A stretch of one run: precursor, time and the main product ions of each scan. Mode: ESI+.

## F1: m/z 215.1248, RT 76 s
55.933 908
60.958 515
60.985 53
86.955 73
92.949 872
92.975 160
92.988 89
96.925 623
96.955 26
132.003 510
140.918 999
215.126 885

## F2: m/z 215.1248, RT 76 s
55.934 999
56.934 400
84.958 339
86.951 368
87.953 502
87.995 47
97.968 536
97.985 96
108.948 153
125.963 479
126.016 35

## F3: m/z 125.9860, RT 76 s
40.968 999
41.000 21
41.260 30
46.105 32
57.260 34

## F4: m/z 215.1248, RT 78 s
73.945 48
84.962 56
85.943 11
97.091 8
101.934 61
125.958 118
129.934 21
215.125 999

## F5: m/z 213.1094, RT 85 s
84.959 896
84.987 51
94.965 312
96.961 906
96.989 83
99.986 165
114.970 312
114.991 65
125.986 879
126.028 46
126.971 285
131.927 139
131.951 169
142.966 378
153.129 62
161.092 170
195.047 134
213.109 999

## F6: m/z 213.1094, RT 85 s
55.933 266
55.971 38
73.944 31
84.960 999
88.016 149
93.071 254
93.094 42
96.959 172
97.968 353
98.017 24
101.939 474
107.085 58
117.000 215
117.039 21
130.941 256
132.849 23
172.073 93
199.857 33

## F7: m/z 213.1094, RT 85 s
40.968 87
47.982 76
55.934 999
56.942 979
56.980 32
56.989 26
77.036 89
84.959 554
85.003 23
85.075 72
96.958 48
100.918 296
120.952 166
199.208 86

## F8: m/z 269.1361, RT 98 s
59.050 999
59.078 79
81.073 593
81.111 37
117.067 157
118.918 209

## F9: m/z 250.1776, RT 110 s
108.080 999
108.113 145
108.133 117
209.076 300
210.940 247
250.180 789

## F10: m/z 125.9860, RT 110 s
40.969 999
40.997 26
41.014 50
56.963 348

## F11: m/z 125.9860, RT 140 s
40.969 999
40.992 26
41.045 110
56.056 437
68.964 67

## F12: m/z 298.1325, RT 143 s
127.980 92
166.168 123
196.932 59
197.142 91
209.942 49
211.101 903
211.191 52
212.037 53
213.994 118
214.919 89
252.127 96
256.150 44
257.110 831
257.146 219
258.144 999
258.206 51
258.951 49
281.231 94

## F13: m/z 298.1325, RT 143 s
43.053 355
71.007 553
71.047 457
84.959 643
88.997 433
109.979 398
117.028 296
122.003 349
123.009 531
124.991 968
128.985 343
131.007 336
139.007 999
140.014 553
145.059 384
147.020 225
147.998 540
154.030 649

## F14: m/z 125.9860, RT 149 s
40.969 999
41.001 57
41.016 25
42.980 61
56.965 311

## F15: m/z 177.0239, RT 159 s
42.999 224
44.978 48
45.015 340
46.994 200
56.964 341
70.980 254
73.047 304
75.026 234
99.928 434
100.935 101
103.973 43
114.952 999
115.000 49
133.013 54
160.939 44
170.961 54
172.942 73
174.920 137

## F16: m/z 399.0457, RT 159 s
130.984 100
205.003 116
320.977 26
337.005 36
353.040 999
353.134 32
354.038 63

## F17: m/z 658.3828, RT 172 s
44.049 27
45.015 41
57.069 40
88.076 171
102.090 24
128.167 37
218.099 28
252.268 40
267.000 118
270.278 999
271.283 46
281.051 35
418.324 52
452.689 34
468.954 34
658.382 215

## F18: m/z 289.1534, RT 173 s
40.013 47
69.043 678
69.063 57
69.080 23
111.011 206
113.916 51
118.919 42
137.960 265
155.889 818
160.989 999
161.024 180
256.255 200
271.218 374
273.117 596

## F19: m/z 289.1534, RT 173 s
55.017 999
55.044 74
84.959 933
84.996 38

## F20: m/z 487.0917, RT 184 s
105.850 52
113.860 244
150.948 717
151.015 33
176.158 35
209.026 45
282.050 999
319.196 127
455.196 182

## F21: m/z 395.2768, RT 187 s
60.928 106
95.084 999
95.133 69
119.082 506
151.941 226
183.063 231
192.865 530
214.936 622
326.926 876

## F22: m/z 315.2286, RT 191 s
192.937 29
201.885 31
201.924 8
214.915 133
217.194 52
223.063 75
226.187 153
226.239 10
233.966 40
254.190 142
256.188 50
256.238 7
261.254 105
275.201 16
298.152 46
315.229 999

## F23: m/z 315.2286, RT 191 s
55.016 302
158.887 292
158.928 37
185.085 284
189.096 312
189.142 29
189.165 13
204.179 148
207.033 33
254.157 59
296.143 81
296.172 20
315.230 999

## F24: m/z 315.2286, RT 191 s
84.959 999
113.026 799
113.050 74
113.080 64
157.895 949
163.096 443
190.999 321
279.188 27

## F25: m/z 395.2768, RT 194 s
71.085 114
84.997 720
85.016 172
85.035 39
85.054 39
136.927 388
201.038 999
201.094 75
294.171 146
363.210 266

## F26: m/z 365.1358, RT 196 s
131.016 53
158.082 51
158.119 9
197.077 21
208.034 64
211.062 122
211.091 18
214.917 81
217.252 18
220.116 41
220.881 58
234.110 79
243.949 26
280.128 112
324.201 78
324.254 32
358.170 8
365.136 999

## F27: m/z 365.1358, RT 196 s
84.958 990
84.999 59
85.016 27
105.035 500
105.063 47
140.915 489
144.925 110
153.126 999
153.172 58
297.029 95
297.049 33

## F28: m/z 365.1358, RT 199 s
105.031 613
136.927 999
136.950 270
292.999 896
293.062 158

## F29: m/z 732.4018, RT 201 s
88.075 182
89.058 32
102.093 35
270.278 999
271.283 46
288.283 21
328.261 26
341.017 55
344.297 37
732.400 211

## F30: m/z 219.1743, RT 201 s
57.068 57
99.044 165
99.063 34
99.086 11
107.048 39
123.115 236
123.136 28
161.129 93
163.111 79
177.934 179
177.963 22
178.002 6
203.141 171
203.182 12
203.212 13
203.803 19
219.171 999

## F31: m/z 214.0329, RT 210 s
45.015 184
56.964 153
73.046 999
73.089 48
74.046 33
75.025 607
96.960 49
99.929 42
114.952 170
130.984 200
133.013 238
140.012 36
147.065 54
149.044 94
188.971 442
189.973 41
205.001 143
207.031 87

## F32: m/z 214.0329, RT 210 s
44.979 75
45.015 322
46.994 186
56.964 615
71.030 45
73.046 398
75.026 539
99.928 126
100.935 50
114.952 999
115.003 107
115.952 50
133.014 153
170.960 62
172.940 49
186.955 69
188.970 253
190.999 51

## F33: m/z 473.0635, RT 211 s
322.227 409
322.728 81
427.058 999
427.133 34
428.061 81
473.064 348

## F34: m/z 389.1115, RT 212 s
149.044 523
149.090 21
167.054 28
207.031 172
223.063 999
223.136 34
224.064 45
266.998 60
281.051 480
282.052 34
297.081 301
348.219 22
355.070 111
371.101 21

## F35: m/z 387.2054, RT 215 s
102.091 119
267.162 999
267.214 46
267.307 38
306.090 117
317.200 296
317.235 48
341.204 557
341.701 395
341.762 121
341.795 39
343.693 333
346.270 317
347.216 639
347.317 41
351.026 180
369.916 438
387.209 859

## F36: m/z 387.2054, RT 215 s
84.957 128
115.085 79
130.999 52
149.130 165
177.005 180
236.886 42
239.158 24
267.161 999
268.165 53
305.107 150
317.204 42
331.190 129
375.993 35

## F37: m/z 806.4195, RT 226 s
43.053 21
57.070 35
88.075 125
102.090 52
162.094 28
270.279 999
271.283 88
281.052 23
326.966 26
344.299 57
415.037 26
788.407 37
806.420 733

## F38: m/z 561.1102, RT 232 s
86.094 265
159.075 362
159.113 41
206.934 109
208.029 170
208.051 39
224.927 38
249.149 341
253.122 35
283.048 83
332.047 72
412.217 97
438.687 53
443.074 99
457.277 44
458.482 44
459.822 61
561.111 999

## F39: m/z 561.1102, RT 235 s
73.049 535
73.070 99
73.088 42
95.084 193
95.109 35
304.943 27
323.001 58
359.056 236
441.478 140
441.528 49
479.344 91
479.382 16
479.656 23
515.806 26
561.109 999

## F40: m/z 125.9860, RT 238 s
40.969 426
84.959 999
84.994 38

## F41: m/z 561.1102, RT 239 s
101.095 22
463.335 44
479.224 8
515.168 12
516.301 31
516.341 9
543.092 12
545.649 8
557.751 7
558.183 5
558.341 7
561.110 999

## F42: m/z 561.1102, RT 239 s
193.869 23
201.080 298
264.127 999
264.209 27
281.179 461
359.971 97
479.224 253
503.316 381

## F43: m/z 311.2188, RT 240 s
85.100 191
113.040 83
114.961 60
124.085 284
124.115 47
124.138 32
125.095 273
125.130 28
125.153 14
137.096 46
188.917 173
252.870 63
311.220 999

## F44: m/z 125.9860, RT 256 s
40.969 999
40.999 33
56.964 317

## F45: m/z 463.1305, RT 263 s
73.046 39
149.044 261
167.055 74
207.032 102
223.063 999
223.135 27
266.998 44
281.051 745
282.049 42
297.081 883
298.081 46
341.016 70
355.069 385
356.072 36
371.100 392
372.104 31
429.088 105
445.118 54

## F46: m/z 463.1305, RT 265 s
73.046 24
149.045 269
167.055 54
207.031 72
223.063 999
224.064 35
266.999 26
281.051 702
282.051 28
297.083 726
298.083 27
341.018 42
355.070 341
371.102 352
429.089 73
445.120 43

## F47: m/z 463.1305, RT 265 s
73.046 125
149.044 151
207.032 252
223.063 739
224.063 22
265.018 21
266.999 156
281.051 999
282.051 64
297.081 45
341.017 61
355.070 227

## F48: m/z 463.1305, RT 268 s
73.045 64
149.044 289
167.054 28
207.030 123
223.063 999
224.063 83
281.051 704
281.110 22
282.051 36
297.081 836
297.167 21
298.081 34
341.021 63
355.069 360
356.072 29
371.101 391
372.100 48
429.088 133

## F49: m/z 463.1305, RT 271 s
73.047 44
149.044 73
167.053 82
191.001 91
207.032 102
223.062 999
265.023 54
266.997 59
281.051 552
282.059 58
297.080 782
355.069 455
371.102 443
372.100 69
422.211 58
429.053 60
429.085 76
445.120 92

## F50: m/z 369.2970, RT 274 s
80.946 309
97.030 564
97.077 44
102.971 999
102.991 112
103.004 80
136.932 420
238.896 235
299.176 831
299.225 78
299.270 21
319.746 111
350.857 185

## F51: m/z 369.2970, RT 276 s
221.042 999
221.083 189
221.118 94
261.061 659
296.358 225

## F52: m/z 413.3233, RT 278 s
83.084 531
254.201 294
305.957 15
336.330 57
413.319 999

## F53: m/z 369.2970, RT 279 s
41.038 999
141.002 315
141.021 93
209.109 285

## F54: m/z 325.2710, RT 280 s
69.032 54
69.057 12
84.960 191
85.006 6
89.007 11
164.044 221
164.113 12
169.122 87
169.158 9
171.938 82
171.965 17
182.964 98
249.169 72
325.272 999

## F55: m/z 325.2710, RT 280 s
58.960 511
111.049 999
111.103 74
120.088 903
120.114 117
120.137 77
133.014 57
188.918 873
188.946 135
188.993 77
231.861 165
233.070 709
233.086 362
262.990 303

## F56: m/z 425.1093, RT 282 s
47.370 669
79.316 311
161.028 516
214.716 379
214.733 157
287.607 104
296.198 999
372.590 641
402.378 373

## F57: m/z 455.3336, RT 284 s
165.000 112
281.980 131
295.199 999
327.955 112
340.170 245
404.071 36
449.011 77

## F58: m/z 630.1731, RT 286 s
207.034 22
223.064 475
225.041 56
281.051 638
282.055 65
297.083 206
341.020 24
355.070 999
355.166 29
355.942 23
356.071 79
371.101 420
371.169 21
429.089 438
447.103 34

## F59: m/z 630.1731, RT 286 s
73.047 788
147.065 118
148.955 38
149.050 48
207.032 451
208.034 34
209.009 37
223.065 235
248.986 41
265.021 107
267.000 534
281.052 999
282.055 97
326.966 45
341.019 308
342.017 87
355.070 569
376.026 40

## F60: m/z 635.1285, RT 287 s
147.115 146
147.147 10
147.179 10
263.328 19
269.003 73
269.024 112
269.048 26
340.277 52
447.185 56
511.249 16
597.044 30
597.071 10
618.110 43
635.131 999

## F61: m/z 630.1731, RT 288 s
223.063 236
241.073 41
281.051 164
297.081 148
298.085 25
299.060 127
355.069 999
356.070 67
371.102 389
372.104 62
373.082 53
429.089 156
430.090 27
445.122 115
447.097 42
447.402 27
595.138 100
630.174 46

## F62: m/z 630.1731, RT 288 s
73.047 53
89.059 33
223.064 303
225.041 50
267.001 30
281.051 169
297.085 102
341.016 36
355.071 999
355.153 37
355.847 22
356.069 75
371.102 269
429.042 30
429.090 219
474.994 35
494.821 28
506.329 27

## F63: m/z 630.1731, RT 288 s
71.061 58
73.047 999
73.089 32
148.069 59
207.032 336
209.012 51
223.063 167
266.999 839
268.001 34
281.052 773
281.223 26
282.051 46
324.985 36
326.963 31
341.019 375
342.014 28
355.070 450
356.073 62

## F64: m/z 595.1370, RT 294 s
102.092 171
223.062 362
262.724 44
267.001 152
281.053 741
282.049 102
297.082 999
297.149 50
299.065 241
355.071 599
371.098 339
371.951 47
372.100 155
406.945 45
423.186 142
505.084 208
554.256 121
554.711 40

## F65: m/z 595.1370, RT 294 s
73.044 85
117.958 105
179.195 95
207.034 41
223.063 683
281.050 999
281.169 65
283.025 49
297.083 582
298.081 210
355.070 971
367.280 156
400.981 169
420.202 40
489.055 169
554.258 641
554.473 30
559.093 125

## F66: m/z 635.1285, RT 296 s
102.089 76
166.046 113
249.157 82
383.321 38
635.128 999

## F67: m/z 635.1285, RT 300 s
65.987 18
344.015 81
413.075 58
507.959 161
508.080 9
518.058 7
545.079 66
557.491 19
571.309 106
571.464 6
571.646 6
635.128 999

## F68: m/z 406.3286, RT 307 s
74.095 89
186.223 308
263.197 44
283.089 56
339.290 80
360.325 999
360.392 61
360.675 23
360.813 24
406.329 722

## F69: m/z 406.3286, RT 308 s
130.159 327
140.068 411
140.111 43
186.221 999
239.108 233
239.191 31
338.147 122

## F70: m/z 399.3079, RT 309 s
64.978 24
71.086 15
103.954 22
112.029 35
144.983 37
245.156 37
262.916 18
271.865 9
322.243 12
330.912 17
341.306 28
378.288 225
378.731 8
378.790 105
379.094 8
379.722 13
379.792 26
399.308 999

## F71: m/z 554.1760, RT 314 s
73.047 78
207.032 37
223.064 472
224.066 36
267.000 120
281.051 185
297.083 60
341.019 47
355.071 999
355.162 31
356.071 72
371.102 455

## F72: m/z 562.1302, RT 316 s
89.059 137
532.364 151
559.262 32
562.129 999

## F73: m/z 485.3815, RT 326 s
185.209 5
186.221 95
327.218 10
439.777 17
445.275 15
445.299 6
482.333 6
485.381 999

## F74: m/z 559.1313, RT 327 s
207.034 285
288.065 221
326.811 928
333.201 999

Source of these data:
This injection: run type: blank
Project: Thapsia Chemical Defense
